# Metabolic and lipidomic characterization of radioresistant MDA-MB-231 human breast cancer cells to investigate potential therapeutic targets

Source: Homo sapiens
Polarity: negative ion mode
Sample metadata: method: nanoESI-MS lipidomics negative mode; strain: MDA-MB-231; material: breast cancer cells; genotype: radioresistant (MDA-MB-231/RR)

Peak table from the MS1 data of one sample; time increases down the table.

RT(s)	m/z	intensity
57	611.5	5.0e3
57	615.0	5.0e3
57	1066.9	4.0e3
57	615.7	5.5e3
57	551.9	3.8e3
57	581.3	3.1e3
57	634.7	2.8e3
57	568.1	6.7e3
57	642.1	4.0e3
57	510.5	2.9e3
57	559.3	6.6e3
57	1064.3	3.1e3
57	764.7	3.0e3
57	599.6	3.5e3
57	622.3	2.8e3
57	838.6	2.8e3
57	484.3	2.8e3
57	588.0	6.4e3
57	818.3	5.2e3
57	630.9	4.2e3
57	1040.6	4.1e3
57	1055.3	3.2e3
58	558.4	6.3e3
58	757.8	4.5e3
58	863.6	4.1e3
58	639.9	3.7e3
58	580.7	3.6e3
58	624.1	3.5e3
58	549.3	3.3e3
58	616.2	6.2e3
58	567.1	6.0e3
58	583.4	5.7e3
58	887.6	5.5e3
58	618.0	3.7e3
58	791.4	3.3e3
58	1068.9	3.1e3
58	588.2	5.2e3
58	835.5	4.8e3
58	601.1	3.4e3
58	818.0	2.9e3
58	539.2	6.0e3
58	592.0	5.8e3
58	808.9	5.3e3
58	560.0	4.8e3
58	509.2	4.8e3
58	567.7	3.9e3
58	832.4	3.5e3
58	509.3	3.3e3
58	875.5	2.8e3
58	640.9	4.1e3
58	719.8	3.9e3
58	581.1	3.9e3
58	540.2	3.5e3
58	631.3	3.4e3
58	631.2	3.3e3
58	660.6	3.0e3
58	611.2	7.1e3
58	587.4	6.2e3
58	614.1	5.9e3
58	538.2	5.7e3
58	1038.6	3.8e3
58	804.5	3.3e3
58	775.6	3.0e3
58	508.8	3.0e3
58	1014.3	2.9e3
58	589.1	5.0e3
58	540.1	4.2e3
58	722.6	4.2e3
58	550.5	3.9e3
58	510.9	3.7e3
58	624.0	3.2e3
58	644.0	2.9e3
58	748.6	6.4e3
58	556.6	4.7e3
58	745.6	3.8e3
58	602.0	3.1e3
59	819.4	4.6e3
59	579.8	4.3e3
59	1042.4	3.5e3
59	642.2	3.3e3
59	761.4	5.4e3
59	539.3	5.1e3
59	835.2	3.6e3
59	758.0	4.4e3
59	1067.9	3.6e3
59	1038.1	3.2e3
59	805.9	4.8e3
59	749.6	3.7e3
59	590.7	3.2e3
59	539.7	2.9e3
59	718.6	6.7e3
59	606.9	6.6e3
59	808.8	5.4e3
59	596.9	3.9e3
59	749.6	3.7e3
59	773.6	3.6e3
59	1084.6	3.1e3
59	1043.5	2.8e3
59	597.3	5.0e3
59	606.0	3.9e3
59	1069.6	3.7e3
59	556.4	3.1e3
59	624.0	3.0e3
59	638.2	2.9e3
59	612.4	6.6e3
59	607.9	6.6e3
59	613.1	5.7e3
59	750.6	4.2e3
59	1065.3	3.4e3
59	846.6	3.4e3
59	533.1	3.0e3
59	654.0	2.8e3
59	836.4	4.3e3
59	791.5	4.1e3
60	558.4	6.0e3
60	1067.3	4.5e3
60	774.6	3.7e3
60	1089.3	2.8e3
60	607.4	5.7e3
60	556.9	5.4e3
60	576.1	5.2e3
60	599.7	4.6e3
60	613.9	4.2e3
60	773.5	3.5e3
60	861.6	3.1e3
60	1038.6	3.1e3
60	745.6	2.9e3
60	568.1	7.0e3
60	580.1	5.7e3
60	632.8	3.7e3
60	774.4	3.6e3
60	1042.0	3.1e3
60	592.1	6.9e3
60	759.5	6.0e3
60	591.2	4.1e3
60	577.6	3.7e3
60	582.9	7.1e3
60	630.7	5.1e3
60	719.6	4.6e3
60	844.4	3.7e3
60	550.7	3.4e3
60	590.2	5.8e3
60	789.9	4.7e3
60	1014.6	3.3e3
60	636.1	3.0e3
60	550.2	5.5e3
60	835.7	4.5e3
60	632.1	4.4e3
60	635.1	3.9e3
60	579.8	3.6e3
60	764.5	3.2e3
60	1088.6	3.2e3
60	534.4	5.5e3
60	1062.7	3.8e3
60	629.9	3.7e3
60	626.1	3.7e3
60	618.4	3.6e3
60	1062.4	3.5e3
60	634.1	3.2e3
61	748.6	6.0e3
61	887.6	5.8e3
61	558.5	5.4e3
61	511.1	4.7e3
61	834.4	4.3e3
61	589.3	4.1e3
61	836.5	3.6e3
61	626.3	3.5e3
61	845.5	3.1e3
61	1086.4	2.9e3
61	536.1	6.9e3
61	808.7	6.2e3
61	809.1	5.9e3
61	831.6	4.1e3
61	775.6	4.1e3
61	1013.5	3.8e3
61	533.8	3.3e3
61	790.3	5.5e3
61	540.0	3.5e3
61	631.4	3.1e3
61	624.5	3.1e3
61	1041.4	3.0e3
61	638.9	3.0e3
61	635.9	2.9e3
61	561.1	6.9e3
61	538.0	6.0e3
61	632.2	5.6e3
61	833.3	4.9e3
61	1044.3	2.9e3
61	608.3	7.2e3
61	747.2	4.2e3
61	766.5	3.8e3
61	1086.0	3.5e3
61	816.4	2.9e3
61	627.4	2.9e3
61	575.9	6.1e3
61	567.4	4.1e3
61	601.4	2.9e3
61	806.5	4.9e3
61	790.6	4.5e3
61	538.4	4.4e3
